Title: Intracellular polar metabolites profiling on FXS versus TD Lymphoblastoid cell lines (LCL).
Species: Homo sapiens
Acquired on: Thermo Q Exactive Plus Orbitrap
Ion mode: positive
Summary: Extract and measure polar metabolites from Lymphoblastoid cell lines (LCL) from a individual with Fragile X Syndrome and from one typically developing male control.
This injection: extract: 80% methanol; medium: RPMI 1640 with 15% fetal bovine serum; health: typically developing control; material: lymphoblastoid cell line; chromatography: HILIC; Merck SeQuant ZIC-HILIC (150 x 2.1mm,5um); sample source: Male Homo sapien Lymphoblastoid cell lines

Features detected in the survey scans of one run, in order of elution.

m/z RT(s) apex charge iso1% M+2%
291.021 440 8.2e4 - - -
186.076 440 5.7e4 - - -
186.160 440 5.1e4 - - -
298.991 440 3.9e4 - - -
127.050 440 2.3e4 - - -
123.117 440 2.3e4 - - -
255.101 442 1.5e5 - - -
259.092 442 7.3e4 - - -
71.074 442 7.1e4 - - -
185.056 442 6.5e4 - - -
292.115 442 6.4e4 - - -
241.032 442 4.9e4 - - -
332.117 442 4.7e4 - - -
140.011 442 4.2e4 - - -
206.154 442 3.3e4 - - -
388.181 442 3.0e4 - - -
245.113 442 2.5e4 - - -
171.138 442 2.4e4 - - -
180.087 443 2.5e5 - - -
213.094 443 1.0e5 - - -
98.985 443 5.8e4 - - -
173.021 443 5.1e4 - - -
96.922 443 4.0e4 - - -
159.100 443 3.4e4 - - -
116.144 443 2.5e4 - - -
138.128 443 2.1e4 - - -
212.103 445 1.0e5 - - -
222.116 445 9.4e4 - - -
164.092 445 4.4e4 - - -
212.074 445 4.3e4 - - -
189.087 445 3.6e4 - - -
260.124 445 2.9e4 - - -
384.149 445 2.9e4 - - -
99.044 445 2.7e4 - - -
188.092 445 2.5e4 - - -
215.897 445 2.5e4 - - -
131.082 445 2.3e4 - - -
512.415 445 2.2e4 - - -
170.081 445 2.1e4 - - -
168.077 446 1.7e5 - - -
